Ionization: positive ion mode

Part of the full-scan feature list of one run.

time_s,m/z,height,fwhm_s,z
27,118.944,1.8e1,11,-
28,107.066,6.1e0,2,-
29,114.961,1.6e1,3,-
30,186.958,2.3e1,3,-
31,155.003,2.4e1,7,-
32,184.981,9.1e0,2,-
33,241.886,9.1e0,3,-
33,139.020,1.2e1,4,-
33,115.960,9.1e0,5,-
35,258.884,9.2e0,3,-
36,118.938,1.7e1,5,-
36,185.980,1.5e1,6,-
36,156.966,6.9e0,4,-
37,241.888,1.3e1,3,-
37,142.969,1.9e1,6,-
37,107.952,8.1e0,5,-
39,117.935,3.3e1,12,-
39,160.995,6.4e0,4,-
40,130.963,2.7e1,5,-
40,137.959,1.7e1,3,-
40,112.113,1.2e1,5,-
42,102.019,1.1e1,3,-
42,100.025,5.3e1,5,-
42,244.870,4.1e1,3,-
42,115.989,2.4e1,3,-
42,172.066,1.7e1,3,-
43,256.939,5.2e1,3,-
43,117.945,4.8e1,5,-
43,441.873,4.1e1,4,-
43,105.004,3.6e1,4,-
43,273.972,3.6e1,3,-
43,131.036,3.6e1,4,-
43,133.000,3.6e1,4,-
43,327.897,3.4e1,4,-
43,149.956,2.7e1,4,-
43,147.051,2.6e1,4,-
43,152.038,2.4e1,4,-
43,713.782,1.6e1,2,-
43,123.041,5.3e1,3,-
43,301.897,5.1e1,4,-
43,127.026,4.2e1,4,-
43,245.866,4.1e1,3,-
43,411.924,3.3e1,3,-
43,400.825,1.9e1,4,-
44,215.916,5.0e1,4,-
44,410.927,4.3e1,3,-
47,1157.457,5.0e1,3,-
47,1536.274,4.8e1,3,-
48,1210.401,5.1e1,3,-
48,1456.305,4.6e1,2,-
48,866.596,4.4e1,3,-
48,530.753,4.1e1,4,-
48,848.617,3.7e1,3,-
48,1346.322,2.8e1,2,-
48,874.552,3.4e1,3,-
51,134.047,3.7e1,5,-
52,149.067,4.1e1,3,-
52,305.967,1.5e1,3,-
52,118.085,2.6e1,3,-
52,177.063,2.1e1,3,-
52,446.734,1.5e1,4,-
53,130.973,1.2e1,4,-
53,114.970,1.0e1,4,-
53,563.227,3.4e1,2,-
54,166.913,1.8e1,4,-
54,543.121,2.4e1,4,-
55,134.044,2.2e1,5,-
55,264.016,4.5e1,4,-
56,161.095,5.2e1,3,-
56,247.044,4.4e1,7,-
56,109.028,5.0e1,3,-
56,1113.360,2.2e1,2,-
57,1227.363,4.3e1,2,-
57,541.636,3.6e1,2,-
57,133.055,3.4e1,3,-
57,385.083,2.9e1,4,-
57,476.157,5.3e1,4,-
57,112.050,4.1e1,3,-
57,354.104,2.9e1,3,-
57,486.042,2.3e1,4,-
58,775.120,3.3e1,5,-
61,460.195,5.0e1,4,-
61,210.940,2.7e1,8,-
61,363.006,2.1e1,4,-
61,102.092,1.8e1,6,-
61,285.913,1.2e1,4,-
61,133.059,2.1e1,6,-
61,102.055,1.1e1,6,-
62,335.068,1.6e1,2,-
62,184.069,8.0e0,4,-
62,334.970,1.4e1,4,-
63,286.920,1.1e1,4,-
63,116.071,7.0e0,5,-
64,265.013,1.8e1,6,-
65,277.029,4.4e1,4,-
66,321.967,3.7e1,6,-
66,205.954,3.3e1,5,-
66,157.010,2.3e1,13,-
66,543.134,2.9e1,4,-
66,159.950,1.4e1,7,-
67,322.969,3.0e1,9,-
67,143.034,1.4e1,3,-
67,322.972,3.4e1,5,-
67,231.966,2.1e1,6,-
67,334.969,2.1e1,4,-
70,325.039,3.1e1,3,-
71,276.120,4.7e1,7,-
71,215.959,8.0e0,4,-
71,113.963,3.0e1,13,-
71,147.076,2.5e1,8,-
71,145.928,6.4e0,6,-
72,275.989,2.7e1,7,-
72,189.040,1.3e1,5,-
72,148.058,2.2e1,6,-
73,141.961,5.0e1,7,-
74,102.092,1.9e1,10,-
74,127.040,1.9e1,7,-
74,244.996,7.1e0,5,-
75,114.969,1.2e1,7,-
75,174.074,9.1e0,3,-
76,349.974,1.3e1,4,-
76,117.940,1.1e1,3,-
76,158.963,1.9e1,3,-
77,129.017,1.2e1,6,-
77,145.968,2.4e1,5,-
77,273.978,7.1e0,4,-
78,157.017,2.4e1,5,-
78,305.988,6.1e0,3,-
78,136.060,3.8e1,4,-
78,115.037,2.1e1,4,-
78,217.953,1.3e1,4,-
78,337.090,9.1e0,5,-
78,118.935,8.1e0,5,-
79,101.022,1.6e1,4,-
79,485.121,1.5e1,3,-
79,152.059,1.8e1,4,-
80,124.039,2.3e1,3,-
80,157.012,1.9e1,8,-
80,130.044,1.9e1,5,-
81,148.058,1.5e1,11,-
81,185.944,1.2e1,8,-
81,113.023,2.6e1,4,-
82,143.034,2.7e1,7,-
82,143.960,2.0e1,5,-
83,322.085,2.6e1,6,-
83,114.974,8.1e0,4,-
83,147.075,8.0e0,7,-
85,189.041,1.7e1,3,-
85,259.952,9.1e0,6,-
85,102.054,8.1e0,4,-
85,269.965,7.5e0,4,-
85,104.054,2.7e1,5,-
85,104.107,2.3e1,8,-
86,117.941,9.8e0,5,-
86,115.042,9.2e0,4,-
87,187.023,1.5e1,3,-
88,113.965,3.9e1,13,-
88,212.949,2.1e1,4,-
88,329.935,1.9e1,5,-
89,258.949,1.4e1,4,-
89,189.040,1.2e1,3,-
89,142.960,1.0e1,4,-
89,244.990,1.7e1,5,-
90,141.019,3.8e1,5,-
90,143.954,1.7e1,4,-
90,227.016,5.3e1,6,-
90,421.016,1.3e1,5,-
91,222.059,4.7e1,7,-
91,128.950,1.8e1,5,-
91,431.948,1.1e1,5,-
91,202.956,1.1e1,5,-
91,451.983,2.4e1,4,-
91,189.124,1.4e1,7,-
92,450.974,4.5e1,7,-
92,113.961,1.9e1,4,-
92,140.001,1.0e1,3,-
92,193.030,8.1e0,4,-
92,157.016,4.8e1,6,-
92,440.977,4.8e1,4,-
92,111.008,4.8e1,6,-
93,201.955,4.5e1,7,-
93,157.011,4.1e1,5,-
93,409.015,2.6e1,4,-
93,287.981,3.0e1,4,-
93,248.027,1.7e1,4,-
93,485.022,9.1e0,6,-
94,335.941,3.1e1,6,-
94,215.015,2.4e1,5,-
95,187.948,8.1e0,6,-
95,102.092,2.0e1,6,-
96,158.965,3.0e1,9,-
96,135.948,1.5e1,4,-
97,143.961,2.2e1,5,-
97,104.111,1.5e1,7,-
97,322.075,1.4e1,5,2
97,338.088,1.3e1,5,-
97,186.954,1.2e1,3,-
99,130.968,2.1e1,22,-
99,104.105,1.0e1,5,-
100,102.089,1.7e1,3,-
